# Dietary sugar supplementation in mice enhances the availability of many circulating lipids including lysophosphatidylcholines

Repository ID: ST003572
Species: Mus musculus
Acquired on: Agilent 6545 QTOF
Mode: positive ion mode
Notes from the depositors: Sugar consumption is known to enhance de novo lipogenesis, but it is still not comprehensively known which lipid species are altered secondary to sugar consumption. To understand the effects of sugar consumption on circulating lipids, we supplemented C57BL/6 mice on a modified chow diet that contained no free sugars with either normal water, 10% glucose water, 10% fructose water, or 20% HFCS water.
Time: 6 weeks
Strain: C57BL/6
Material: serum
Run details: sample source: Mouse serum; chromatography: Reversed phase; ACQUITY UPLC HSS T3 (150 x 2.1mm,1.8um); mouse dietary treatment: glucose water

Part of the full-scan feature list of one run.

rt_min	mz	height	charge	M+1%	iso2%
22.55	707.6	3.9e2	-	-	-
22.56	283.3	8.1e2	-	-	-
22.56	1026.9	3.4e2	-	-	-
22.57	1013.8	6.3e2	-	-	-
22.57	963.7	5.7e2	-	-	-
22.58	711.6	3.5e2	-	-	-
22.62	913.7	3.1e2	-	-	-
22.62	936.8	2.8e2	-	-	-
22.63	866.7	7.5e2	1	67	-
22.63	748.5	4.1e2	-	-	-
22.63	936.6	3.6e2	-	-	-
22.64	440.4	2.5e2	-	-	-
22.65	897.7	9.9e2	1	66	-
22.65	871.7	6.4e2	1	61	-
22.65	892.5	4.2e2	-	-	-
22.65	744.5	3.1e2	-	-	-
22.67	515.4	3.7e2	-	-	-
22.67	487.4	2.6e2	-	-	-
22.68	893.7	8.7e2	-	-	-
22.68	383.3	6.3e2	-	-	-
22.69	962.8	5.5e2	-	-	-
22.70	989.7	8.6e2	1	80	-
22.71	1052.9	6.4e2	-	-	-
22.73	892.7	1.3e3	1	66	-
22.74	1038.9	1.4e3	1	76	-
22.74	1053.9	4.6e2	-	-	-
22.74	776.7	3.7e2	-	-	-
22.75	963.8	3.7e2	-	-	-
22.75	939.7	7.5e2	1	74	-
22.76	988.8	1.7e3	1	71	-
22.76	1002.9	7.0e2	1	70	-
22.76	733.6	4.7e2	-	-	-
22.78	766.7	6.2e2	-	-	-
22.79	752.7	1.4e3	1	64	25
22.79	843.7	4.9e2	-	-	-
22.79	484.4	4.2e2	-	-	-
22.80	687.6	4.8e2	-	-	-
22.80	936.6	2.7e2	-	-	-
22.80	767.7	4.1e2	-	-	-
22.81	1015.8	1.3e3	1	39	-
22.81	842.7	8.0e2	-	-	-
22.81	912.8	4.0e2	-	-	-
22.82	730.6	5.1e2	-	-	-
22.82	847.7	3.9e2	-	-	-
22.84	478.4	3.3e2	-	-	-
22.85	735.6	4.6e2	-	-	-
22.85	800.7	4.1e2	-	-	-
22.87	939.8	5.5e2	-	-	-
22.87	1040.9	3.8e2	-	-	-
22.87	1052.9	3.6e2	-	-	-
22.87	953.8	2.5e2	-	-	-
22.88	1064.9	1.5e3	1	65	-
22.88	1029.9	7.7e2	-	-	-
22.88	1081.3	7.6e2	1	97	-
22.88	1021.8	5.5e2	1	64	-
22.89	1054.3	1.2e3	1	94	-
22.89	1078.9	5.6e2	1	72	-
22.89	1017.7	3.1e2	-	-	-
22.91	965.7	7.9e2	1	73	-
22.91	874.7	7.0e2	-	-	-
22.91	515.4	5.0e2	-	-	-
22.91	792.6	3.5e2	-	-	-
22.91	1030.9	3.0e2	-	-	-
22.91	864.5	2.7e2	-	-	-
22.92	1028.9	9.6e2	-	-	-
22.92	283.3	8.2e2	-	-	-
22.94	792.7	6.1e2	-	-	-
22.95	869.7	1.4e3	-	-	-
22.95	812.6	3.3e2	-	-	-
22.95	873.7	1.2e3	-	-	-
22.95	529.4	3.1e2	-	-	-
22.97	818.7	1.3e3	1	59	-
22.97	776.7	1.0e3	-	-	-
22.97	938.8	8.2e2	-	-	-
22.98	991.8	1.1e3	-	-	-
22.99	823.7	5.9e2	1	60	-
22.99	765.6	5.8e2	-	-	-
22.99	793.7	4.3e2	-	-	-
22.99	980.7	3.8e2	-	-	-
22.99	440.4	3.7e2	-	-	-
22.99	936.6	3.1e2	-	-	-
23.00	849.7	1.1e3	1	67	-
23.00	888.8	6.0e2	1	70	-
23.00	915.7	5.5e2	1	78	-
23.00	745.8	5.2e2	-	-	-
23.00	526.4	2.5e2	-	-	-
23.00	978.8	1.0e3	-	-	-
23.00	367.3	8.0e2	-	-	-
23.00	966.8	7.0e2	-	-	-
23.00	284.3	4.1e2	-	-	-
23.00	928.8	3.9e2	-	-	-
23.01	711.6	6.4e2	1	50	-
23.01	706.6	6.1e2	-	-	-
23.01	862.8	3.2e2	-	-	-
23.02	762.6	2.8e2	-	-	-
23.03	283.3	7.4e2	-	-	-
23.04	776.7	1.2e3	1	63	-
23.04	996.8	8.2e2	-	-	-
23.04	916.8	3.9e2	-	-	-
23.05	1054.9	1.1e3	1	67	25
23.05	997.8	1.1e3	1	57	24
23.05	369.4	1.1e3	-	-	-
23.05	790.7	5.1e2	-	-	-
23.05	992.8	4.8e2	-	-	-
23.05	707.6	4.3e2	-	-	-
23.05	932.8	4.0e2	-	-	-
23.05	1001.8	3.5e2	-	-	-
23.06	778.7	3.2e2	-	-	-
23.07	722.6	1.0e3	1	72	-
23.07	370.4	4.4e2	-	-	-
23.08	657.5	2.6e2	-	-	-
23.09	978.9	1.2e3	1	74	-
23.09	914.8	1.7e3	1	69	-
23.09	478.4	3.1e2	-	-	-
23.09	836.6	2.5e2	-	-	-
23.10	880.7	1.0e3	1	57	-
23.10	780.7	2.6e2	-	-	-
23.13	941.7	1.3e3	1	62	-
23.13	950.8	6.5e2	1	77	-
23.13	908.7	4.6e2	-	-	-
23.13	961.8	3.4e2	-	-	-
23.14	954.8	1.2e3	-	-	-
23.14	283.3	9.3e2	-	-	-
23.14	1022.8	4.6e2	-	-	-
23.14	1011.7	4.6e2	-	-	-
23.15	983.7	4.2e2	1	86	-
23.15	943.7	4.1e2	-	-	-
23.15	672.4	3.9e2	-	-	-
23.16	980.9	1.4e3	-	-	-
23.16	1156.3	7.5e2	1	96	-
23.16	1155.3	5.8e2	-	-	-
23.16	908.7	5.0e2	-	-	-
23.16	806.7	2.7e2	-	-	-
23.17	954.9	1.6e3	1	63	28
23.17	1129.3	1.1e3	1	92	-
23.17	1128.3	9.5e2	-	-	-
23.17	1010.7	5.5e2	-	-	-
23.17	976.8	4.7e2	-	-	-
23.17	934.8	3.8e2	-	-	-
23.17	960.7	3.1e2	-	-	-
23.17	1009.7	2.7e2	-	-	-
23.18	968.8	6.5e2	-	-	-
23.18	832.7	3.6e2	-	-	-
23.19	753.7	7.6e2	1	67	-
23.20	996.8	8.5e2	-	-	-
23.20	1036.7	3.1e2	-	-	-
23.21	891.7	4.8e2	-	-	-
23.21	487.4	4.5e2	-	-	-
23.21	687.6	3.1e2	-	-	-
23.22	767.7	3.1e2	-	-	-
23.23	752.7	1.5e3	-	-	-
23.24	858.8	5.7e2	-	-	-
23.24	682.6	5.0e2	-	-	-
23.24	969.7	4.0e2	-	-	-
23.24	892.7	2.5e2	-	-	-
23.25	770.7	4.5e2	-	-	-
23.26	980.9	1.6e3	-	-	-
23.26	515.4	5.2e2	-	-	-
23.26	743.6	5.2e2	1	67	-
23.26	700.6	4.4e2	-	-	-
23.26	859.8	2.7e2	-	-	-
23.28	820.7	1.2e3	-	-	-
23.28	738.6	9.3e2	1	51	-
23.28	882.8	3.1e2	-	-	-
23.28	937.8	2.9e2	-	-	-
23.29	908.8	7.0e2	1	52	-
23.29	952.8	5.0e2	-	-	-
23.29	960.7	3.3e2	-	-	-
23.30	996.8	4.0e2	-	-	-
23.30	865.8	3.0e2	-	-	-
23.30	792.6	3.0e2	-	-	-
23.31	864.8	7.6e2	1	60	-
23.31	904.7	4.7e2	-	-	-
23.31	799.7	3.6e2	-	-	-
23.31	768.7	3.6e2	-	-	-
23.32	917.7	7.6e2	1	80	-
23.32	998.8	6.5e2	-	-	-
23.32	515.4	4.6e2	-	-	-
23.33	794.7	1.4e3	1	58	-
23.33	484.4	5.3e2	-	-	-
23.33	986.7	5.1e2	1	71	-
23.33	825.7	1.6e3	1	61	18
23.33	952.8	3.5e2	1	68	-
23.33	906.8	3.4e2	-	-	-
23.33	910.7	2.7e2	-	-	-
23.34	934.8	6.4e2	-	-	-
23.34	999.8	5.6e2	-	-	-
23.34	864.8	5.1e2	-	-	-
23.34	930.8	3.3e2	-	-	-
23.34	1032.9	2.6e2	-	-	-
23.34	985.7	2.6e2	-	-	-
23.35	1042.9	9.8e2	1	64	-
23.35	1012.7	4.2e2	-	-	-
23.36	977.8	9.4e2	1	77	-
23.36	283.3	7.0e2	-	-	-
23.36	995.8	4.9e2	-	-	-
23.37	575.5	4.7e2	-	-	-
23.37	936.6	4.1e2	-	-	-
23.37	1056.9	3.9e2	-	-	-
23.38	893.6	3.9e2	-	-	-
